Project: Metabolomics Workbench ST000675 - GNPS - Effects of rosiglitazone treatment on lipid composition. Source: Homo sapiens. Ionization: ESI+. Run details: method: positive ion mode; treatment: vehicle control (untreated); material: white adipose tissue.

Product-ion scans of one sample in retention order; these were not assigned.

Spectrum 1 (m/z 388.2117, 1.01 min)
strong (>30%): 388.213
medium (5-30%): 163.075 314.118 328.083 371.183 371.224 371.250 371.328
weak (<5%): 59.060 74.102 74.107 111.046 119.081 129.052 173.126 240.968 259.190 286.911 315.127 343.167

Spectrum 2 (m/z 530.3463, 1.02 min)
strong (>30%): 530.347
medium (5-30%): 74.099 88.110 335.109 411.111 485.253 512.144 512.340
weak (<5%): 74.107

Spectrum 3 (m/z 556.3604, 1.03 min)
strong (>30%): 556.360
medium (5-30%): 100.112 263.136 496.161
weak (<5%): 119.083 335.123 539.261

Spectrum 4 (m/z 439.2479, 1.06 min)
strong (>30%): 119.084 214.949 256.957 318.999
medium (5-30%): 168.924

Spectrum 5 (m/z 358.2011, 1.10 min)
strong (>30%): 313.147 341.096 358.201
medium (5-30%): 91.057 149.026 173.132 205.089 256.966
weak (<5%): 152.060 153.075 165.074 256.955

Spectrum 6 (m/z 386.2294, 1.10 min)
strong (>30%): 74.098 173.132 219.140 313.123 369.197
medium (5-30%): 88.115 119.084 131.084 133.072 149.099 157.097 157.104 159.081 159.121 173.109 201.117 201.135 324.967 327.079 341.097 369.230
weak (<5%): 57.078

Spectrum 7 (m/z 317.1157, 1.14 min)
strong (>30%): 256.965 317.115
medium (5-30%): 98.976 128.958 196.923 274.979 282.247 300.265
weak (<5%): 121.101 136.935 154.931 188.082 197.050 197.083 214.947 264.256 298.896

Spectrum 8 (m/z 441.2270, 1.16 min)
strong (>30%): 119.081 380.948 441.227
medium (5-30%): 59.063 133.060 172.942 214.891 214.992 256.922 274.908 298.959 334.942 351.154
weak (<5%): 258.866 318.870

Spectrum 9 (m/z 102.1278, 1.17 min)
strong (>30%): 60.048 102.130
medium (5-30%): 58.068 60.083
weak (<5%): 58.081 60.069 72.087 74.099 84.088

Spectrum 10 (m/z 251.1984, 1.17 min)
strong (>30%): 149.022 177.053
medium (5-30%): 55.058 113.956 121.034 191.172

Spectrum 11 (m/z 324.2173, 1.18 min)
strong (>30%): 149.024 279.091 279.155 324.222
medium (5-30%): 147.081 205.087 271.209 279.177 289.223 307.030 307.226
weak (<5%): 109.067 165.093

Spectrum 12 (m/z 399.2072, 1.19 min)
strong (>30%): 338.970 399.207
medium (5-30%): 108.089 133.061 135.078 199.076 208.109 209.106 264.130 299.160
weak (<5%): 95.051 106.072 109.094 119.088 120.091 136.082 137.087 265.136

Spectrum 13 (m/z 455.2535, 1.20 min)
strong (>30%): 59.065 455.257
weak (<5%): 288.858 395.153

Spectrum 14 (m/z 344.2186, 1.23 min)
strong (>30%): 327.079
medium (5-30%): 98.986 152.062 174.992 215.026 250.999 327.008 344.222
weak (<5%): 77.041 151.052 153.070 168.058 171.081 228.092 229.101 233.039 251.047 327.140

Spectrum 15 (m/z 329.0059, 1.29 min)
strong (>30%): 98.986 174.990 176.990 252.997 329.004
medium (5-30%): 251.001 269.024 312.260
weak (<5%): 80.980 199.063 312.216

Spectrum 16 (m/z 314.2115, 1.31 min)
strong (>30%): 119.086
medium (5-30%): 91.054 92.058 117.072 149.023 150.025 191.106 206.094 249.164 261.168 279.166 279.182 279.229 297.239 314.209
weak (<5%): 91.061 133.095 149.016 169.162 235.148 297.215

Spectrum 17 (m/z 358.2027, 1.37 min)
strong (>30%): 341.093
medium (5-30%): 152.061 256.966 309.202 358.201
weak (<5%): 91.057 98.978 133.098 145.102 165.067 165.080 182.075 196.925 228.095 229.042 251.048 265.063 313.142 341.268

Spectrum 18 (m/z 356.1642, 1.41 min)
strong (>30%): 356.165
medium (5-30%): 189.127 270.102 296.107 297.114 325.144
weak (<5%): 145.102 171.115 180.058 181.067 211.092 222.122 255.077 256.095 268.081 268.098 269.090 285.113 324.139 326.161 339.299 339.306

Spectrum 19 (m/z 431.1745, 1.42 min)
strong (>30%): 431.178
medium (5-30%): 223.049 273.177 310.927 311.241 375.116 378.920

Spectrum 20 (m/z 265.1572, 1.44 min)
strong (>30%): 159.081 265.154
medium (5-30%): 103.007 131.086 182.119
weak (<5%): 109.066 115.058 133.068

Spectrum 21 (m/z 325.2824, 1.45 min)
strong (>30%): 247.073 280.101 325.285
medium (5-30%): 68.056 88.114 91.053 105.033 163.148 190.154 191.087 191.102 202.055 204.944 208.167 266.153 308.252 308.263
weak (<5%): 57.071 59.062

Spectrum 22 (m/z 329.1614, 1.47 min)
strong (>30%): 98.985 162.930 174.991 252.996
medium (5-30%): 80.975 176.993 250.993 253.011
weak (<5%): 99.006

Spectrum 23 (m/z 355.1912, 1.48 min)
strong (>30%): 119.088 159.114 205.117 216.889 243.063 292.896
medium (5-30%): 190.912

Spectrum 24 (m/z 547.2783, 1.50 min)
strong (>30%): 547.278
weak (<5%): 59.062 119.086 133.063 486.941 487.097

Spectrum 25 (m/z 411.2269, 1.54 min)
strong (>30%): 411.231
medium (5-30%): 59.061 59.066 351.000
weak (<5%): 128.952

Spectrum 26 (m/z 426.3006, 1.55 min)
strong (>30%): 88.115 426.305
medium (5-30%): 100.112 391.242 408.250
weak (<5%): 217.961

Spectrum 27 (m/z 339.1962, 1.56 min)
strong (>30%): 133.066 189.127
medium (5-30%): 98.974 158.996 256.970 339.200
weak (<5%): 79.059 105.072 133.105 171.036 180.973 219.014 279.047

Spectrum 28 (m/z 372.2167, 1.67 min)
strong (>30%): 159.116 355.114
medium (5-30%): 59.066 98.987 111.116 119.088 133.064 144.091 211.068 233.154 283.267 309.186 309.196 327.016 327.081 355.187 372.216
weak (<5%): 69.072 165.076 205.125 233.032 289.135

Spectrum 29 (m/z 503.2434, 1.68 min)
strong (>30%): 119.085 503.242
medium (5-30%): 105.074 320.873 336.913 355.157 383.153 383.171 383.179 398.900

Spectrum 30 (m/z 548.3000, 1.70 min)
strong (>30%): 503.240 531.187 548.305
medium (5-30%): 119.086 249.109 486.016
weak (<5%): 69.035 381.214 503.261

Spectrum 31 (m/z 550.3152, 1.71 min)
strong (>30%): 533.294 550.315
medium (5-30%): 119.083 133.063 237.160 237.171 279.121 309.140 413.207 490.039
weak (<5%): 119.097 175.073 221.085 281.054 413.184 429.939

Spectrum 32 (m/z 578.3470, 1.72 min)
strong (>30%): 578.343
medium (5-30%): 119.085 129.052 237.155 457.973 533.306
weak (<5%): 88.111 444.186 449.152

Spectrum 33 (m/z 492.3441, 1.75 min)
strong (>30%): 363.175 475.298 492.347
medium (5-30%): 251.050 419.229 419.265 433.288
weak (<5%): 307.117 349.208 369.006 419.243 433.271

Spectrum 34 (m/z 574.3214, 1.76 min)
strong (>30%): 557.295 574.328
medium (5-30%): 119.087
weak (<5%): 119.014

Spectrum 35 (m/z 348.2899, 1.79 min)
strong (>30%): 98.985 220.125 235.148 330.999
medium (5-30%): 113.061 174.989 176.988 176.997 178.997 205.096 252.990 313.137 331.151
weak (<5%): 223.153 253.000 254.995

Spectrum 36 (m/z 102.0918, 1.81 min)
strong (>30%): 60.048 102.093
medium (5-30%): 58.069 60.084 74.099
weak (<5%): 53.014 58.077 72.084

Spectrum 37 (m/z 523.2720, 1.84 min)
strong (>30%): 523.270
medium (5-30%): 59.063 359.190 463.212
weak (<5%): 419.207

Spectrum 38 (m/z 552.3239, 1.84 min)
strong (>30%): 88.113 492.161 552.323
medium (5-30%): 221.081 319.205 439.252
weak (<5%): 133.983 235.156

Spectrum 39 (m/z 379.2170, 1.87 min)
strong (>30%): 319.198
medium (5-30%): 214.953 214.967 320.190 379.222

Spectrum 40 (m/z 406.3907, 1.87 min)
strong (>30%): 88.115 406.390
medium (5-30%): 182.053 207.033 281.055 323.172 389.123
weak (<5%): 281.039 323.214

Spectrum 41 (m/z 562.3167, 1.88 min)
strong (>30%): 119.085 517.261 562.320
medium (5-30%): 243.109 249.113 309.288 553.868
weak (<5%): 105.066 119.049 133.070 263.125 277.104 279.118

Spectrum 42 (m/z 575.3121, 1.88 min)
strong (>30%): 59.060 59.071

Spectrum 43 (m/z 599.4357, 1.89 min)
strong (>30%): 319.188 477.178 526.284
medium (5-30%): 104.109 179.108 219.187

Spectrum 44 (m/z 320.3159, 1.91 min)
strong (>30%): 320.317
medium (5-30%): 98.973 158.994 235.172 237.111 237.171 267.211 278.153 285.139 303.232
weak (<5%): 140.009 189.130

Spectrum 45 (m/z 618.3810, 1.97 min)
strong (>30%): 618.374
medium (5-30%): 88.113
weak (<5%): 531.275

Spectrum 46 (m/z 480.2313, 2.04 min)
strong (>30%): 223.066 281.052 297.082 355.068 445.123 463.126 480.234
medium (5-30%): 117.066 207.033 266.998 371.098 371.114 452.243
weak (<5%): 149.045 265.029 267.012 371.090

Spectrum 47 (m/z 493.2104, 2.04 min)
strong (>30%): 377.095 433.155
medium (5-30%): 213.164 215.144 223.052 271.208 279.114 321.027 335.180
weak (<5%): 147.119 159.080 193.039 205.032 205.043 243.175 244.999 297.123 493.214

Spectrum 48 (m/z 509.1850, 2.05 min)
strong (>30%): 509.189
medium (5-30%): 205.040 223.052 279.120 321.033 322.027 335.168 380.106 397.066 434.174 453.126 453.140 492.248
weak (<5%): 242.081 271.199 271.214 379.097 397.088 435.170

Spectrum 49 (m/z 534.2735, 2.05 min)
strong (>30%): 433.156 534.276
medium (5-30%): 321.033 335.180 377.093 489.217
weak (<5%): 147.123 223.053 241.062 244.999 271.209 279.117 399.206 478.200 478.220

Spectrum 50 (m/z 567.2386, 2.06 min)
strong (>30%): 59.068 567.242

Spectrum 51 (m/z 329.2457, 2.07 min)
strong (>30%): 98.985 174.991 329.249
medium (5-30%): 176.987 204.974 252.996
weak (<5%): 74.108 251.001 251.119 280.235

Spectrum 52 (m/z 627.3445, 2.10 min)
strong (>30%): 627.345
medium (5-30%): 97.077 119.089 139.124
weak (<5%): 231.172

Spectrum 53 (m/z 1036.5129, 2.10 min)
strong (>30%): 531.277 548.303
medium (5-30%): 119.086 1036.524
weak (<5%): 133.066 235.158 243.100 263.124 307.126 397.195 397.210 411.182

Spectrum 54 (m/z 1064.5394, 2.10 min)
strong (>30%): 576.331
medium (5-30%): 531.269
weak (<5%): 119.085 263.131 397.193 531.296 576.291

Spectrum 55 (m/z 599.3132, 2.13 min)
strong (>30%): 531.274 599.311
medium (5-30%): 69.047 119.086 263.129 397.208 477.145
weak (<5%): 133.067 279.124 307.117 531.313

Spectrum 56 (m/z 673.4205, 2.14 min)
strong (>30%): 143.154
medium (5-30%): 143.122 553.267 553.448
weak (<5%): 143.131

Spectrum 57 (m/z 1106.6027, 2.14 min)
strong (>30%): 576.332
medium (5-30%): 411.178 531.272 575.320 1106.595
weak (<5%): 576.363

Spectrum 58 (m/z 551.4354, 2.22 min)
strong (>30%): 534.291
medium (5-30%): 119.087 120.089 133.066 237.166 238.165 295.192 309.135 414.199 491.242
weak (<5%): 121.091 134.068 135.082 175.061 264.133 310.137 387.130 399.215 400.221 413.199 533.311 551.433

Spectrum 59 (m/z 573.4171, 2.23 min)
strong (>30%): 453.185 573.414
medium (5-30%): 411.175 469.134 513.130 513.165 513.195 513.216 532.171
weak (<5%): 411.155 453.331 513.247 529.130 529.191

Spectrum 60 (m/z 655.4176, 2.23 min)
strong (>30%): 123.096 125.109 301.208 577.103 593.173 593.233 595.132 595.241
medium (5-30%): 124.093 595.507
